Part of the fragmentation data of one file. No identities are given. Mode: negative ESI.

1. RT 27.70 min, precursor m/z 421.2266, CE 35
#ProductMz, Rel. Int.
403.322, 999
227.129, 924
359.332, 892
403.357, 759
279.233, 514
291.091, 432
391.358, 421
377.342, 298
377.379, 251
309.244, 220
376.366, 177
360.335, 164
341.214, 148
404.325, 135
281.249, 133
321.280, 127
284.268, 122
402.345, 107
393.373, 88
392.361, 79
377.305, 77
293.248, 73
404.361, 71
307.265, 68
402.374, 24
171.103, 19
152.996, 18
377.270, 18

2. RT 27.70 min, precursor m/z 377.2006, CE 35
#ProductMz, Rel. Int.
297.243, 999
292.983, 607
356.979, 499
263.129, 198
298.247, 141
359.186, 100
357.228, 68
237.126, 58
223.134, 56
281.139, 54
275.129, 50
293.986, 50
312.989, 49
321.220, 48
246.006, 42
333.316, 38
336.973, 34
359.150, 33
357.982, 32
361.008, 31
315.196, 31
333.207, 30
359.259, 27
333.279, 26
333.243, 23
345.210, 19
251.129, 18
293.139, 18

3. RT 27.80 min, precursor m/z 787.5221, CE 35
#ProductMz, Rel. Int.
719.534, 999
727.498, 692
659.513, 522
720.537, 260
655.351, 169
715.583, 137
654.350, 124
655.551, 98
588.439, 81
660.516, 70
614.454, 68
728.502, 56
673.528, 56
728.513, 46
449.315, 40
697.574, 37
769.439, 32
615.460, 29
281.249, 29
327.233, 28
450.318, 27
701.512, 23
303.233, 17
658.505, 17

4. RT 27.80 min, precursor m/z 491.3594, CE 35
#ProductMz, Rel. Int.
447.384, 999
473.363, 573
429.374, 297
448.388, 234
168.043, 165
403.262, 138
474.367, 131
473.400, 91
447.419, 84
430.378, 66
241.181, 63
267.197, 57
269.213, 53
295.228, 52
224.069, 51
249.186, 47
342.962, 46
446.370, 41
445.354, 41
271.228, 37
359.263, 37
429.408, 35
283.265, 32
421.272, 31
268.944, 26
297.244, 23
448.424, 22
447.350, 22

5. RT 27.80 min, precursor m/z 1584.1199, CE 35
#ProductMz, Rel. Int.
766.537, 999
826.559, 977
802.559, 838
742.538, 831
1524.099, 691
1525.102, 553
1560.120, 353
1561.123, 332
827.562, 316
767.542, 271
803.562, 265
743.542, 214
1562.128, 194
1563.135, 37
713.558, 25
714.562, 13
773.582, 11

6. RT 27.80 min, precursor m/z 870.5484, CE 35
#ProductMz, Rel. Int.
810.564, 999
809.551, 256
811.569, 88
802.560, 33
698.486, 21
697.479, 20
742.538, 17
808.548, 17
811.572, 16
809.622, 14
756.555, 11

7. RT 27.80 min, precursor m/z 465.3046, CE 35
#ProductMz, Rel. Int.
447.383, 999
196.039, 413
403.262, 250
403.394, 221
421.404, 205
421.367, 194
241.217, 179
447.348, 173
377.246, 172
448.387, 160
333.073, 131
267.270, 104
404.265, 92
446.371, 70
224.070, 60
422.336, 54
420.356, 52
403.358, 51
420.391, 51
440.259, 46
405.275, 45
402.381, 43
168.043, 39
422.370, 37
404.397, 35
197.042, 35
140.012, 34
422.407, 33

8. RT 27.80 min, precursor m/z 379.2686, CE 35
#ProductMz, Rel. Int.
351.363, 999
263.129, 994
335.332, 784
333.263, 685
253.145, 445
361.202, 412
311.169, 358
264.133, 336
281.139, 324
352.366, 265
335.187, 239
335.223, 223
227.130, 217
199.099, 215
265.145, 215
336.335, 175
321.171, 169
200.119, 127
335.296, 121
146.073, 115
174.104, 114
317.212, 105
334.267, 94
242.944, 81
310.931, 65
312.172, 40
174.956, 35
257.890, 35

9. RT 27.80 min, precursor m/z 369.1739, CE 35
#ProductMz, Rel. Int.
313.148, 999
168.989, 927
218.986, 675
325.311, 226
314.151, 95
202.952, 77
323.332, 69
351.291, 63
309.899, 15
269.785, 14
312.141, 14
287.976, 13
300.005, 13
164.888, 12
263.324, 12
118.993, 12
262.046, 11

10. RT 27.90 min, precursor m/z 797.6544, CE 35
#ProductMz, Rel. Int.
797.654, 999
726.580, 109
305.249, 57
449.315, 52
306.253, 32
708.570, 30
283.265, 27
307.266, 21
634.614, 19
635.618, 16
508.341, 13
751.505, 13
281.249, 13
447.299, 12
279.234, 12
509.344, 11
284.268, 10
752.505, 9
737.494, 8
365.343, 7
308.268, 5

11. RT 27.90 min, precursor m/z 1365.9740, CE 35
#ProductMz, Rel. Int.
1205.959, 999
1105.964, 164
1206.961, 160
1005.971, 32
1106.969, 19

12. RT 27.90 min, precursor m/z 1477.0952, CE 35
#ProductMz, Rel. Int.
659.512, 999
719.533, 515
660.516, 203
1417.074, 176
1418.075, 129
720.538, 125
802.558, 81
742.537, 70
803.563, 26
743.542, 18

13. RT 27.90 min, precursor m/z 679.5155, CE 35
#ProductMz, Rel. Int.
634.614, 999
632.598, 696
633.602, 440
633.398, 438
635.415, 239
634.406, 143
281.248, 48
632.390, 38
297.243, 22
255.232, 18
636.408, 13
636.417, 13

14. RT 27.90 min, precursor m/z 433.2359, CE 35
#ProductMz, Rel. Int.
152.996, 999
387.184, 259
171.007, 67
388.187, 50
386.193, 41
415.323, 34
415.358, 28
153.999, 26
388.366, 22
371.332, 20
389.378, 16
414.346, 16
378.882, 15
320.945, 14
389.342, 14
150.980, 11

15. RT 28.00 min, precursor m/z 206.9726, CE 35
#ProductMz, Rel. Int.
162.983, 999
161.045, 29
163.986, 22
118.993, 15
145.930, 14

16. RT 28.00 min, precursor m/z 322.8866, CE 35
#ProductMz, Rel. Int.
276.881, 999
278.897, 679
232.891, 250
174.956, 149
279.895, 133
260.897, 99
248.886, 95
232.907, 37
277.884, 33
250.902, 33
102.933, 21
191.946, 11

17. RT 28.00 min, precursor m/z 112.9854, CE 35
#ProductMz, Rel. Int.
68.996, 999

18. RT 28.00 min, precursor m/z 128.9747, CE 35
#ProductMz, Rel. Int.
84.985, 999
84.939, 182
85.029, 66
101.941, 19
101.024, 12
83.931, 11

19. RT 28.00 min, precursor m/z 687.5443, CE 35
#ProductMz, Rel. Int.
687.543, 999
616.470, 518
449.315, 420
619.287, 140
598.459, 119
617.473, 70
255.233, 35
431.304, 34
642.485, 30
450.317, 28
620.290, 26
538.830, 8
628.266, 7
641.112, 6

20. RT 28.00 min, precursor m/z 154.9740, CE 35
#ProductMz, Rel. Int.
110.984, 999
66.994, 18
112.985, 14
60.987, 13
96.960, 13

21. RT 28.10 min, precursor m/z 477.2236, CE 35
#ProductMz, Rel. Int.
409.236, 999
410.239, 144
379.194, 12
152.996, 11

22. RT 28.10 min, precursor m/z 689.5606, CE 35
#ProductMz, Rel. Int.
689.560, 999
618.486, 699
451.331, 419
600.476, 242
255.234, 62
619.489, 46
644.598, 40
644.501, 40
621.302, 33
433.320, 27
253.218, 22
617.473, 17

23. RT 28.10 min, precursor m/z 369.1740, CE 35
#ProductMz, Rel. Int.
313.148, 999
288.941, 344
168.989, 272
218.986, 169
314.151, 120
312.140, 27
369.174, 20
289.944, 20
300.902, 12

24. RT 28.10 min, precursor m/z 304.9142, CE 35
#ProductMz, Rel. Int.
174.956, 999
146.961, 64
276.919, 53
175.959, 21

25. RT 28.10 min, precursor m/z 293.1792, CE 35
#ProductMz, Rel. Int.
96.960, 999
293.179, 130

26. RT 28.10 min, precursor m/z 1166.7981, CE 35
#ProductMz, Rel. Int.
409.236, 999
1005.972, 134
410.239, 81
1006.974, 34

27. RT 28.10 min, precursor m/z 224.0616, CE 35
#ProductMz, Rel. Int.
96.960, 999
98.955, 27
164.002, 23
179.055, 21
177.903, 12
129.016, 11
135.902, 10

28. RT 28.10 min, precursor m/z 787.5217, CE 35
#ProductMz, Rel. Int.
728.561, 999
719.534, 453
727.495, 301
659.513, 231
720.537, 139
726.541, 105
701.510, 96
660.516, 66
588.441, 34
699.498, 32
281.249, 32
700.498, 28
435.252, 23
614.457, 21
728.506, 17
303.234, 16
343.228, 16
327.234, 16
419.257, 16
282.252, 15
673.529, 14
295.229, 12
283.265, 11
687.529, 11

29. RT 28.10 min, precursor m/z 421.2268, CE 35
#ProductMz, Rel. Int.
227.129, 999
352.853, 812
291.091, 386
377.851, 237
352.919, 123
353.856, 76
228.133, 69
349.857, 56
308.864, 47
280.869, 43
333.861, 39
348.856, 36
292.094, 36
378.078, 34
284.932, 32
152.997, 27
284.858, 24
284.268, 20

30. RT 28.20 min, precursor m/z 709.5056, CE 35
#ProductMz, Rel. Int.
659.512, 999
660.516, 278

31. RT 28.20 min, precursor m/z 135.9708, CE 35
#ProductMz, Rel. Int.
80.965, 999
91.912, 528
90.998, 362
92.920, 171
105.960, 135
92.993, 125
79.957, 62
90.924, 25

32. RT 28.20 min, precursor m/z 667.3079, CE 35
#ProductMz, Rel. Int.
599.319, 999
600.323, 156
598.308, 23
599.130, 12
620.598, 12
587.358, 11

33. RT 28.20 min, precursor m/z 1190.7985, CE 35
#ProductMz, Rel. Int.
433.236, 999
434.239, 90
409.236, 39
432.225, 13
780.517, 11

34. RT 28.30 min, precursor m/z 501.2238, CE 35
#ProductMz, Rel. Int.
433.236, 999
434.239, 170
483.384, 37
303.233, 14
457.405, 10

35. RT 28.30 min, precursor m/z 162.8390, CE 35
#ProductMz, Rel. Int.
118.993, 999
125.873, 695
127.870, 300
143.865, 103
119.907, 72
118.943, 15
80.965, 14

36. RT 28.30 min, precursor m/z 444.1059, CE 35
#ProductMz, Rel. Int.
160.842, 999
162.839, 105
375.843, 93
409.137, 69
307.856, 65
444.106, 51
297.827, 41
401.342, 27
196.887, 19
252.949, 19
161.843, 18
164.836, 16
397.786, 16
427.323, 14
376.866, 13
399.185, 13

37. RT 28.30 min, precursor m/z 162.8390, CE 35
#ProductMz, Rel. Int.
118.993, 999
125.873, 306
127.870, 173
143.865, 114
73.029, 66
74.033, 59
118.943, 58
59.014, 50
101.024, 45
83.114, 10

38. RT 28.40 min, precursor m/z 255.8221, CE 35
#ProductMz, Rel. Int.
219.845, 999
220.845, 69
210.949, 69
217.850, 20

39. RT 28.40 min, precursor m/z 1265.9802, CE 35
#ProductMz, Rel. Int.
1105.964, 999
1106.968, 157
1005.970, 126
905.977, 28

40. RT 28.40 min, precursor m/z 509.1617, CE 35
#ProductMz, Rel. Int.
178.884, 999
283.264, 738
196.895, 590
270.931, 309
403.134, 255
242.936, 216
269.923, 208
284.267, 188
463.154, 181
252.920, 152
440.888, 150
234.910, 122
430.296, 118
465.170, 112
464.161, 103
208.930, 92
491.150, 91
372.900, 87
179.884, 76
481.165, 72
440.815, 69
281.249, 66
180.899, 54
224.925, 53
404.137, 45
197.894, 39
226.940, 35
304.914, 34

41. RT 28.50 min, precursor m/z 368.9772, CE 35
#ProductMz, Rel. Int.
168.989, 999
218.986, 744
280.770, 147
324.760, 91
341.866, 61
300.902, 54
301.843, 32
323.855, 31
118.992, 31
232.914, 26
325.765, 23
281.770, 22
300.807, 20
169.992, 20
219.989, 19
301.877, 18
233.946, 15
301.824, 15
242.943, 14
233.931, 14
164.927, 14
351.782, 12
300.828, 12
279.846, 12
207.918, 12
196.984, 11
279.862, 11

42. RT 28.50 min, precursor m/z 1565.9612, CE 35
#ProductMz, Rel. Int.
1405.945, 999
1305.952, 404
1205.960, 214
1406.946, 214
1306.951, 71
1206.959, 34

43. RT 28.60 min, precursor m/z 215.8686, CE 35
#ProductMz, Rel. Int.
125.873, 999
126.873, 16
127.870, 14

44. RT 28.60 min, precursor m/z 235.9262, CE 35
#ProductMz, Rel. Int.
145.931, 999
101.941, 368
146.932, 15

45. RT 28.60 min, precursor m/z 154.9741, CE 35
#ProductMz, Rel. Int.
110.984, 999
123.902, 146
110.910, 96
125.899, 69
96.960, 53
136.991, 30
142.946, 24
141.912, 24
112.040, 24
66.994, 23
87.008, 20
114.951, 18
98.956, 18

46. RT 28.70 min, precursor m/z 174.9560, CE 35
#ProductMz, Rel. Int.
146.961, 999
129.936, 12
118.966, 11

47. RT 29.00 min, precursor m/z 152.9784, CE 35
#ProductMz, Rel. Int.
108.988, 999
123.901, 68
108.914, 33
64.998, 26
131.896, 11

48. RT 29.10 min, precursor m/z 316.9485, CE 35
#ProductMz, Rel. Int.
248.960, 999
112.986, 586
248.900, 321
180.973, 162
262.917, 138
180.900, 133
273.892, 53
272.940, 52
288.934, 51
272.923, 50
136.911, 47
221.844, 43
262.881, 36
270.866, 33
249.966, 33
273.911, 32
248.994, 29
187.008, 29
272.826, 22
289.888, 21
174.957, 18
294.888, 15
272.887, 13

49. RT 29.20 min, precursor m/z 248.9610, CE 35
#ProductMz, Rel. Int.
112.986, 999
154.974, 459
180.912, 410
152.978, 223
220.929, 197
180.973, 113
180.900, 63
203.972, 53
202.913, 46
136.932, 37
220.904, 35
203.904, 32
205.159, 31
220.997, 31
137.024, 27
202.987, 26
146.961, 20
203.874, 20
201.880, 19
136.910, 19
230.981, 14
190.018, 13
148.113, 13
102.983, 10

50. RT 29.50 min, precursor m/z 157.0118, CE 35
#ProductMz, Rel. Int.
89.024, 999
84.991, 16
129.004, 12
90.027, 11

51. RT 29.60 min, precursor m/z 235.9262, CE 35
#ProductMz, Rel. Int.
145.931, 999
101.941, 391
166.924, 20
162.893, 16
146.932, 15
190.852, 13
191.918, 13
